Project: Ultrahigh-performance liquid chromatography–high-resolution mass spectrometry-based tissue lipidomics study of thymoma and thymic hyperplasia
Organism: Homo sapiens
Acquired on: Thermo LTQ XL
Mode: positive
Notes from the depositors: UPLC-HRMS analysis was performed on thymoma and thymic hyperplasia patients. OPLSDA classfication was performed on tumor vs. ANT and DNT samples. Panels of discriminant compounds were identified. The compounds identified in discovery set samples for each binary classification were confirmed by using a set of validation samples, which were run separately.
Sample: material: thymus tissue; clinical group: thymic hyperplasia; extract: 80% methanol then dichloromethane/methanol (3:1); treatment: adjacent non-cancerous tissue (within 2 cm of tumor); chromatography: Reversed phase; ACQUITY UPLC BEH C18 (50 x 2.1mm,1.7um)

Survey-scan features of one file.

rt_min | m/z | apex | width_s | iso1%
0.69 | 256.255 | 1.9e4 | 9 | -
0.69 | 345.202 | 9.0e3 | 4 | -
0.70 | 584.396 | 4.6e4 | 5 | -
0.70 | 301.178 | 4.3e4 | 6 | -
0.70 | 397.269 | 4.0e4 | 7 | -
0.70 | 748.417 | 3.6e4 | 7 | -
0.70 | 260.168 | 2.1e4 | 5 | -
0.70 | 966.282 | 1.6e4 | 9 | -
0.70 | 450.202 | 1.5e4 | 4 | -
0.70 | 796.539 | 1.4e4 | 6 | -
0.70 | 686.461 | 1.1e4 | 10 | -
0.72 | 324.274 | 4.6e4 | 7 | -
0.72 | 268.228 | 2.0e4 | 7 | -
0.72 | 435.156 | 1.4e4 | 6 | -
0.72 | 385.269 | 1.1e4 | 6 | -
0.72 | 241.574 | 9.5e3 | 9 | -
0.72 | 500.384 | 9.3e3 | 7 | -
0.73 | 294.243 | 6.1e4 | 8 | -
0.73 | 263.222 | 4.1e4 | 4 | -
0.73 | 641.364 | 3.6e4 | 6 | -
0.73 | 716.507 | 2.9e4 | 5 | 40
0.73 | 708.487 | 2.9e4 | 9 | 43
0.73 | 397.200 | 2.8e4 | 6 | -
0.73 | 750.433 | 2.4e4 | 5 | 49
0.73 | 752.513 | 2.1e4 | 6 | -
0.73 | 685.389 | 1.9e4 | 4 | -
0.73 | 480.334 | 1.6e4 | 8 | 77
0.73 | 332.198 | 1.3e4 | 5 | -
0.73 | 708.500 | 1.2e4 | 6 | -
0.73 | 414.226 | 1.1e4 | 6 | -
0.73 | 305.259 | 1.1e4 | 6 | -
0.73 | 525.497 | 1.0e4 | 4 | -
0.74 | 597.338 | 6.9e4 | 5 | 33
0.74 | 664.461 | 6.8e4 | 7 | 32
0.74 | 284.259 | 5.9e4 | 6 | -
0.74 | 314.342 | 4.1e4 | 5 | -
0.74 | 569.523 | 3.6e4 | 7 | 36
0.74 | 328.357 | 2.5e4 | 5 | -
0.74 | 502.346 | 2.0e4 | 4 | -
0.74 | 433.250 | 1.5e4 | 5 | -
0.74 | 493.312 | 1.1e4 | 4 | -
0.74 | 986.660 | 1.0e4 | 4 | -
0.76 | 270.244 | 4.9e4 | 7 | -
0.76 | 258.280 | 4.8e4 | 5 | -
0.76 | 787.457 | 2.4e4 | 4 | 40
0.76 | 612.428 | 2.2e4 | 4 | -
0.76 | 831.483 | 1.9e4 | 4 | -
0.76 | 258.243 | 1.6e4 | 8 | -
0.76 | 317.115 | 1.5e4 | 4 | -
0.76 | 875.511 | 1.4e4 | 5 | -
0.76 | 315.301 | 1.3e4 | 8 | -
0.76 | 524.360 | 1.2e4 | 4 | -
0.76 | 272.296 | 1.2e4 | 5 | -
0.76 | 319.275 | 1.1e4 | 4 | -
0.76 | 470.373 | 1.0e4 | 11 | -
0.77 | 312.290 | 8.1e4 | 10 | 22
0.77 | 854.581 | 7.2e4 | 5 | 41
0.77 | 368.425 | 7.0e4 | 5 | 18
0.77 | 391.294 | 4.6e4 | 4 | 19
0.77 | 898.607 | 3.9e4 | 6 | 45
0.77 | 198.312 | 3.8e4 | 10 | -
0.77 | 320.256 | 3.6e4 | 11 | -
0.77 | 416.336 | 2.6e4 | 6 | -
0.77 | 448.340 | 2.0e4 | 6 | -
0.77 | 449.286 | 1.9e4 | 6 | -
0.77 | 462.341 | 1.7e4 | 5 | -
0.77 | 392.315 | 1.7e4 | 6 | -
0.77 | 942.634 | 1.6e4 | 5 | -
0.77 | 593.523 | 1.2e4 | 4 | -
0.77 | 274.186 | 1.1e4 | 4 | -
0.77 | 516.388 | 1.1e4 | 7 | -
0.79 | 810.555 | 1.0e5 | 6 | 42
0.79 | 428.336 | 8.8e4 | 5 | 17
0.79 | 354.337 | 7.2e4 | 6 | 13
0.79 | 472.362 | 5.2e4 | 6 | 24
0.79 | 318.241 | 4.5e4 | 7 | 19
0.79 | 655.379 | 3.4e4 | 5 | 21
0.79 | 699.405 | 3.1e4 | 5 | -
0.79 | 506.252 | 3.0e4 | 6 | 28
0.79 | 405.260 | 2.5e4 | 6 | -
0.79 | 743.432 | 2.4e4 | 7 | -
0.79 | 383.278 | 1.9e4 | 5 | -
0.79 | 361.234 | 1.6e4 | 5 | -
0.79 | 316.249 | 1.6e4 | 4 | -
0.79 | 458.320 | 1.5e4 | 7 | -
0.79 | 494.322 | 1.4e4 | 6 | -
0.79 | 545.350 | 1.2e4 | 7 | -
0.79 | 618.427 | 1.1e4 | 16 | -
0.79 | 564.294 | 9.0e3 | 4 | -
0.80 | 502.292 | 8.1e4 | 5 | 19
0.80 | 276.232 | 3.8e4 | 6 | -
0.80 | 371.363 | 3.8e4 | 10 | -
0.80 | 442.351 | 2.3e4 | 6 | -
0.80 | 595.539 | 2.1e4 | 8 | -
0.80 | 424.341 | 2.0e4 | 7 | -
0.80 | 398.362 | 2.0e4 | 7 | -
0.80 | 284.295 | 2.0e4 | 8 | -
0.80 | 312.253 | 1.8e4 | 12 | -
0.80 | 640.458 | 1.8e4 | 6 | -
0.80 | 526.291 | 1.3e4 | 12 | -
